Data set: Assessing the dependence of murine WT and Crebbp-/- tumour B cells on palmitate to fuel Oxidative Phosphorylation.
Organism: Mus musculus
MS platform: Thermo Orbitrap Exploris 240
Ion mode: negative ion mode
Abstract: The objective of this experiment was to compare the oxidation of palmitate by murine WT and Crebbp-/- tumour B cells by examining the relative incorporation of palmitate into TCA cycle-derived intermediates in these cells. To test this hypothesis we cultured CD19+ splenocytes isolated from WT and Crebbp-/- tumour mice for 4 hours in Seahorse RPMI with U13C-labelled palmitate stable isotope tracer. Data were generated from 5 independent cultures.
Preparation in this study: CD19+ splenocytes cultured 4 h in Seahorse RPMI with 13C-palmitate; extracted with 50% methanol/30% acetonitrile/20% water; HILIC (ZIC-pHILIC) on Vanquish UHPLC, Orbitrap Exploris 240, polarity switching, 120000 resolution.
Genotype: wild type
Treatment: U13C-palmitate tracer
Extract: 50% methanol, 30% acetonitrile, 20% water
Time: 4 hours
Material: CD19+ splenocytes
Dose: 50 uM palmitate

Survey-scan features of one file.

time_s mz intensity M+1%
148 189.132 8.5e4 -
148 175.124 8.5e4 -
148 177.092 7.7e4 -
148 168.030 7.0e4 -
148 163.088 5.1e4 -
148 244.985 4.7e4 -
148 269.176 3.9e4 -
148 186.158 3.7e4 -
149 196.025 2.0e5 -
149 276.932 1.2e5 -
149 166.994 7.2e4 -
149 82.043 4.2e4 -
149 287.008 3.5e4 -
149 288.058 3.4e4 -
149 215.165 3.3e4 -
149 225.113 3.2e4 -
150 133.077 1.4e5 -
150 210.114 8.4e4 -
150 169.060 5.9e4 -
150 105.046 5.8e4 -
150 147.093 5.4e4 -
150 222.021 3.7e4 -
151 239.140 6.1e5 17
151 198.954 2.6e5 -
151 189.140 2.0e5 -
151 182.989 1.2e5 -
151 235.121 1.1e5 -
151 166.016 9.7e4 -
151 166.059 7.1e4 -
151 392.031 6.7e4 -
151 80.012 6.6e4 -
151 201.150 4.3e4 -
151 199.954 4.2e4 -
151 164.984 3.5e4 -
151 112.986 2.9e5 -
151 116.929 1.7e5 -
151 871.655 1.3e5 -
151 106.041 1.2e5 -
151 79.957 1.2e5 -
151 261.113 6.8e4 -
151 190.016 6.1e4 -
151 149.072 5.0e4 -
151 108.009 4.7e4 -
152 140.025 4.0e5 -
152 171.012 3.9e5 -
152 187.107 3.2e5 -
152 339.200 3.1e5 25
152 763.561 3.1e5 41
152 83.025 1.2e5 -
152 194.119 1.1e5 -
152 332.065 7.0e4 -
152 795.668 6.0e4 -
152 246.057 5.4e4 -
152 253.086 4.3e4 -
152 188.952 4.1e4 -
152 255.160 4.1e4 -
152 309.280 4.1e4 -
152 774.544 4.0e4 -
152 845.574 3.6e4 -
152 328.983 3.5e4 -
152 275.129 3.5e4 -
153 311.169 6.7e5 18
153 154.087 2.8e5 -
153 873.671 2.6e5 51
153 297.153 2.3e5 -
153 165.021 1.6e5 -
153 328.155 1.6e5 -
153 307.166 1.1e5 -
153 153.992 8.2e4 -
153 262.145 7.1e4 -
153 418.187 6.8e4 -
153 155.044 6.2e4 -
153 197.958 6.2e4 -
153 241.108 6.0e4 -
153 247.137 5.9e4 -
153 339.254 5.5e4 -
153 398.182 3.9e4 -
153 175.098 3.8e4 -
153 95.986 3.5e4 -
154 381.203 6.2e5 22
154 325.184 5.4e5 23
154 386.182 4.1e5 23
154 179.989 2.8e5 -
154 214.135 2.1e5 23
154 265.148 1.8e5 -
154 325.156 1.7e5 -
154 269.103 1.6e5 -
154 342.135 1.2e5 -
154 219.114 1.2e5 -
154 76.988 1.2e5 -
154 152.072 9.3e4 -
154 448.212 9.3e4 -
154 162.982 7.8e4 -
154 163.076 7.7e4 -
154 872.658 7.2e4 -
154 144.992 6.2e4 -
154 314.140 6.2e4 -
154 351.185 5.2e4 -
154 138.988 5.1e4 -
154 854.591 4.2e4 -
